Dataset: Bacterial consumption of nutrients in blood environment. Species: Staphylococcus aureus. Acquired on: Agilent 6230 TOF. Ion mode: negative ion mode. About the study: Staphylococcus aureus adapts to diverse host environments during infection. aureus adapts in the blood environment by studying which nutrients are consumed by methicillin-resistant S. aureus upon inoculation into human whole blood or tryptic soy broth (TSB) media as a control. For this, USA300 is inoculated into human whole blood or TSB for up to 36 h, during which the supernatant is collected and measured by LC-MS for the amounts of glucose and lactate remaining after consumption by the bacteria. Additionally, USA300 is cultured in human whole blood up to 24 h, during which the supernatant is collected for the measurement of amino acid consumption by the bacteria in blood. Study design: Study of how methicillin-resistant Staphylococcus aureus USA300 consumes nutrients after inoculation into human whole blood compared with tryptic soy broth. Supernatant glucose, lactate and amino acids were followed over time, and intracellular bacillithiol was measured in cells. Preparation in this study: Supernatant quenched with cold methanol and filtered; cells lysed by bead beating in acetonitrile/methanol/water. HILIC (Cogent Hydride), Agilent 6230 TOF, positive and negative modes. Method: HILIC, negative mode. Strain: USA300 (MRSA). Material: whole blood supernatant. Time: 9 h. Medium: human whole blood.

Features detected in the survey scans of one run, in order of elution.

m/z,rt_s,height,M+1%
507.120,117,2.8e4,-
521.134,117,2.5e4,-
210.912,117,2.3e4,-
1115.949,117,1.4e4,-
671.135,117,1.0e4,-
586.854,117,8.5e3,-
747.128,117,8.2e3,-
496.862,117,6.9e3,-
434.858,117,5.9e3,-
869.065,117,5.9e3,-
690.215,118,2.2e4,-
867.087,118,2.0e4,-
364.945,118,1.8e4,-
392.903,118,1.5e4,-
1021.596,118,9.4e3,-
908.147,118,7.7e3,-
1085.025,118,6.2e3,-
266.968,119,1.5e4,-
809.080,119,1.2e4,-
632.786,119,9.7e3,-
624.807,119,9.2e3,-
308.994,119,7.2e3,-
432.856,120,3.1e4,-
414.853,120,2.2e4,-
407.135,120,2.1e4,-
553.179,120,1.7e4,-
711.107,120,8.3e3,-
744.767,120,8.1e3,-
1058.916,120,7.5e3,-
486.047,120,6.3e3,-
810.165,120,6.1e3,-
438.032,121,3.1e4,-
340.054,121,2.8e4,-
728.794,121,2.3e4,-
197.893,121,2.1e4,-
396.852,121,1.7e4,-
378.854,121,1.6e4,-
246.989,121,1.5e4,-
178.884,121,1.2e4,-
321.024,121,1.2e4,-
891.385,121,1.1e4,45
581.105,121,9.2e3,-
341.050,121,8.9e3,-
435.164,121,8.5e3,-
335.880,121,7.8e3,-
336.076,121,7.1e3,-
793.409,121,7.0e3,-
380.853,121,6.7e3,-
826.770,121,6.2e3,-
118.996,121,6.1e3,-
836.484,121,6.0e3,-
336.887,122,3.1e4,-
354.886,122,2.6e4,-
505.240,122,2.4e4,-
649.254,122,1.9e4,-
274.918,122,1.9e4,-
316.891,122,1.9e4,-
166.980,122,1.7e4,-
608.835,122,1.7e4,-
180.033,122,1.6e4,-
381.110,122,1.6e4,-
400.076,122,1.2e4,-
306.937,122,1.2e4,-
582.178,122,1.1e4,-
642.249,122,1.0e4,-
368.089,122,9.5e3,-
481.166,122,8.2e3,-
236.092,122,8.1e3,-
328.182,122,7.0e3,-
516.187,122,6.9e3,-
322.037,122,6.8e3,-
457.125,122,6.7e3,-
248.037,122,6.7e3,-
497.175,122,6.4e3,-
178.839,122,6.0e3,-
453.130,123,3.1e4,-
171.006,123,2.9e4,-
174.946,123,2.9e4,-
489.243,123,2.5e4,-
461.216,123,2.2e4,-
503.165,123,1.9e4,-
252.995,123,1.6e4,-
166.977,123,1.6e4,-
88.987,123,1.5e4,-
179.053,123,1.4e4,-
287.999,123,1.4e4,-
298.886,123,1.2e4,-
265.032,123,1.1e4,-
181.036,123,1.0e4,-
166.015,123,1.0e4,-
103.003,123,1.0e4,-
544.264,123,9.4e3,-
747.235,123,9.2e3,-
254.041,123,9.0e3,-
330.948,123,8.8e3,-
252.920,123,8.4e3,-
100.003,123,7.7e3,-
239.058,123,7.6e3,-
78.918,123,7.6e3,-
267.059,123,7.6e3,-
490.119,123,7.4e3,-
337.054,123,7.2e3,-
314.168,123,7.1e3,-
655.255,123,7.0e3,-
80.916,123,7.0e3,-
255.912,123,6.7e3,-
685.250,123,6.1e3,-
165.025,124,1.7e4,-
182.033,124,1.6e4,-
582.281,124,1.6e4,41
212.982,124,1.0e4,-
502.149,124,9.9e3,-
171.059,124,9.7e3,-
596.288,124,9.4e3,-
175.021,124,9.2e3,-
463.224,124,9.0e3,-
583.186,124,8.3e3,-
325.018,124,8.1e3,-
147.026,124,7.9e3,-
365.043,124,7.5e3,-
269.126,124,7.1e3,-
602.254,124,6.5e3,-
323.164,124,6.4e3,-
620.262,124,6.4e3,-
697.326,124,5.9e3,-
568.264,125,2.0e4,-
508.211,125,1.7e4,-
371.986,125,1.4e4,-
279.047,125,1.1e4,-
504.160,125,9.8e3,-
380.086,125,9.2e3,-
612.289,125,8.1e3,-
469.131,125,8.0e3,-
565.137,125,7.4e3,-
122.975,125,6.2e3,-
795.253,125,6.1e3,-
510.179,125,6.1e3,-
474.120,125,6.1e3,-
489.132,126,2.3e4,-
268.988,126,1.8e4,-
266.972,126,1.4e4,-
513.164,126,1.1e4,-
569.259,126,1.1e4,-
232.932,126,1.0e4,-
398.114,126,9.4e3,-
669.990,126,9.2e3,-
707.894,126,8.3e3,-
612.274,126,7.5e3,-
625.222,126,7.0e3,-
292.064,126,6.1e3,-
278.014,127,1.4e4,-
465.173,127,1.0e4,-
806.973,127,6.2e3,-
522.220,128,1.8e4,-
708.975,128,1.4e4,-
495.185,128,1.1e4,-
1117.025,128,8.7e3,-
734.209,128,6.7e3,-
248.033,128,5.9e3,-
581.113,128,5.9e3,-
610.997,129,1.9e4,-
508.201,129,1.9e4,-
589.018,129,1.5e4,-
527.914,129,1.2e4,-
827.851,129,1.1e4,-
792.309,129,8.8e3,-
413.963,130,2.9e4,-
693.253,130,2.9e4,43
729.875,130,1.6e4,-
130.941,130,1.2e4,-
362.960,130,1.2e4,-
391.153,130,1.1e4,-
590.097,130,1.1e4,-
513.017,130,9.4e3,-
734.220,130,8.1e3,-
808.029,130,6.0e3,-
233.949,131,2.1e4,-
667.237,131,1.5e4,30
631.898,131,1.2e4,-
315.993,131,9.2e3,-
766.283,131,8.9e3,-
284.987,131,7.8e3,-
794.750,131,7.7e3,-
595.271,131,7.1e3,-
828.931,131,7.0e3,-
513.825,131,6.8e3,-
238.980,131,6.6e3,-
745.848,131,6.2e3,-
1056.948,132,2.8e4,-
521.134,132,2.1e4,-
765.209,132,1.6e4,-
763.368,132,1.4e4,52
204.975,132,8.0e3,-
469.122,132,6.6e3,-
1128.015,132,6.2e3,-
852.294,132,5.9e3,-
519.194,133,2.6e4,-
699.187,133,2.6e4,34
507.120,133,2.1e4,-
521.197,133,1.9e4,-
